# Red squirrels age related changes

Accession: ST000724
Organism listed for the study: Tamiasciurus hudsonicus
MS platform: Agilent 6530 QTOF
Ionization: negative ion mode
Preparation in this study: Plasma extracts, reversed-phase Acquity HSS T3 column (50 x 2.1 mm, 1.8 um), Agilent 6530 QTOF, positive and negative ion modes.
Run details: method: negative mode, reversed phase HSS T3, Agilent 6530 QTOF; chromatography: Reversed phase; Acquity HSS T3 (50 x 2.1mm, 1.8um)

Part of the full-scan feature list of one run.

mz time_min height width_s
480.214 23.07 1.4e3 4
673.412 23.08 2.9e3 8
685.376 23.08 2.5e3 5
712.379 23.10 3.4e3 9
566.288 23.10 1.5e3 5
688.401 23.11 9.3e3 9
532.289 23.11 2.4e3 5
600.312 23.11 1.8e3 2
620.332 23.11 1.6e3 9
905.657 23.12 5.2e3 4
507.396 23.12 4.3e3 3
483.341 23.12 4.1e3 4
457.342 23.12 4.1e3 3
681.449 23.12 2.4e3 2
866.558 23.12 2.2e3 7
656.375 23.12 1.5e3 6
581.474 23.13 1.1e4 3
543.405 23.13 9.8e3 4
605.472 23.13 9.5e3 4
485.342 23.13 9.4e3 3
587.432 23.13 9.3e3 3
357.281 23.13 8.9e3 3
607.469 23.13 8.2e3 3
525.444 23.13 8.1e3 3
527.430 23.13 7.9e3 4
603.458 23.13 7.6e3 4
683.445 23.13 7.0e3 7
533.403 23.13 6.8e3 2
561.424 23.13 6.7e3 2
555.385 23.13 6.5e3 4
489.359 23.13 5.7e3 4
629.469 23.13 5.6e3 3
621.484 23.13 5.3e3 4
277.145 23.13 4.5e3 4
255.233 23.13 4.1e3 4
529.372 23.13 4.0e3 4
119.908 23.13 3.8e3 7
631.470 23.13 3.7e3 3
488.364 23.13 3.4e3 4
625.486 23.13 3.4e3 4
707.474 23.13 3.4e3 4
132.936 23.13 3.1e3 6
512.386 23.13 3.1e3 2
505.384 23.13 2.9e3 2
647.472 23.13 2.8e3 3
682.383 23.13 2.7e3 6
479.371 23.13 2.6e3 3
619.312 23.13 2.4e3 10
624.484 23.13 2.4e3 4
363.252 23.13 2.3e3 3
397.232 23.13 2.3e3 4
441.258 23.13 2.2e3 4
637.466 23.13 2.1e3 4
941.718 23.13 1.9e3 3
927.672 23.13 1.9e3 3
179.056 23.13 1.9e3 4
782.534 23.13 1.9e3 4
367.243 23.13 1.8e3 3
600.470 23.13 1.8e3 6
733.479 23.13 1.7e3 3
889.599 23.13 1.7e3 4
713.383 23.13 1.6e3 9
419.315 23.13 1.6e3 5
349.238 23.13 1.6e3 2
796.534 23.13 1.5e3 4
921.685 23.13 1.4e3 6
676.404 23.14 9.1e3 7
409.367 23.14 6.0e3 4
685.384 23.14 6.0e3 5
599.477 23.14 5.4e3 3
481.349 23.14 4.7e3 3
424.362 23.14 4.7e3 4
163.897 23.14 4.6e3 6
173.927 23.14 3.4e3 6
832.533 23.14 3.4e3 6
128.950 23.14 3.2e3 10
129.936 23.14 2.8e3 6
682.392 23.14 2.6e3 6
98.939 23.14 2.6e3 11
649.484 23.14 2.6e3 3
699.423 23.14 2.2e3 6
323.193 23.14 2.1e3 5
110.976 23.14 2.0e3 4
417.334 23.14 2.0e3 2
742.529 23.14 1.9e3 5
807.528 23.14 1.8e3 4
718.359 23.14 1.6e3 3
725.467 23.14 1.5e3 4
780.526 23.14 1.5e3 4
658.383 23.14 1.5e3 5
753.472 23.14 1.4e3 3
822.531 23.14 1.4e3 2
842.556 23.15 7.3e3 4
701.476 23.15 4.8e3 3
559.406 23.15 4.0e3 4
907.667 23.15 3.8e3 6
751.449 23.15 2.2e3 4
630.464 23.15 2.0e3 5
910.572 23.15 1.7e3 5
796.518 23.15 1.6e3 6
816.543 23.15 1.5e3 8
165.894 23.15 1.4e3 6
531.385 23.15 1.0e4 3
678.417 23.15 8.8e3 6
602.327 23.15 2.5e3 8
604.341 23.15 2.3e3 5
646.356 23.15 1.7e3 8
647.368 23.15 1.6e3 4
858.559 23.15 1.6e3 5
689.401 23.16 5.4e3 6
622.353 23.16 5.1e3 4
578.329 23.16 4.6e3 4
692.404 23.16 3.4e3 9
636.339 23.16 3.4e3 4
576.315 23.16 3.1e3 4
675.414 23.16 2.6e3 2
621.341 23.16 2.3e3 8
620.319 23.16 2.0e3 6
616.314 23.16 2.0e3 6
672.395 23.16 1.7e3 7
734.412 23.16 1.7e3 3
575.319 23.16 1.5e3 3
696.421 23.17 7.1e3 4
439.379 23.17 4.4e3 4
714.391 23.17 3.4e3 7
626.315 23.17 2.0e3 2
662.370 23.17 1.8e3 7
680.403 23.20 4.6e3 3
840.541 23.20 2.9e3 6
628.344 23.20 2.5e3 7
440.382 23.20 1.6e3 4
333.280 23.20 2.6e3 4
642.327 23.20 2.4e3 5
648.375 23.20 2.3e3 3
613.439 23.20 1.5e3 3
412.193 23.21 5.1e3 6
685.457 23.21 4.5e3 5
333.278 23.21 2.3e3 4
115.921 23.21 1.9e3 9
613.444 23.22 1.7e3 4
481.210 23.22 1.6e3 5
413.133 23.22 1.6e3 6
541.386 23.22 1.5e3 6
929.681 23.22 1.5e3 5
446.189 23.23 9.4e3 4
567.527 23.23 9.1e3 2
419.239 23.23 8.2e3 4
460.170 23.23 6.3e3 4
293.179 23.23 6.2e3 9
440.157 23.23 6.2e3 3
428.189 23.23 4.6e3 4
470.198 23.23 4.5e3 5
725.488 23.23 3.2e3 3
409.208 23.23 3.1e3 5
409.137 23.23 3.0e3 4
659.439 23.23 2.9e3 4
411.138 23.23 2.9e3 4
647.473 23.23 2.2e3 3
661.430 23.23 2.1e3 4
698.444 23.23 1.7e3 4
479.185 23.23 1.7e3 3
442.234 23.23 1.6e3 5
923.723 23.23 1.5e3 4
207.923 23.23 1.5e3 4
399.193 23.23 1.4e3 3
420.160 23.23 1.4e3 2
117.929 23.23 1.4e3 4
447.360 23.24 9.9e3 2
444.112 23.24 6.8e3 2
446.104 23.24 6.7e3 2
907.728 23.24 5.7e3 2
708.464 23.24 5.1e3 4
709.472 23.24 4.7e3 6
895.769 23.24 4.3e3 3
191.860 23.24 4.1e3 2
669.460 23.24 3.8e3 4
400.173 23.24 3.6e3 3
413.214 23.24 3.3e3 4
193.857 23.24 3.3e3 2
481.332 23.24 3.0e3 3
957.740 23.24 2.8e3 3
889.749 23.24 2.7e3 3
686.459 23.24 2.6e3 9
834.550 23.24 2.4e3 4
719.480 23.24 2.2e3 3
717.636 23.24 1.9e3 2
699.449 23.24 1.7e3 3
663.426 23.24 1.7e3 4
964.757 23.24 1.5e3 2
782.534 23.24 1.4e3 5
762.489 23.24 1.4e3 4
932.751 23.25 4.5e3 4
577.376 23.25 3.9e3 3
667.454 23.25 3.3e3 3
418.159 23.25 2.7e3 3
671.458 23.25 2.3e3 4
648.461 23.25 2.1e3 5
381.194 23.25 2.1e3 4
729.626 23.25 1.7e3 5
487.310 23.25 1.6e3 3
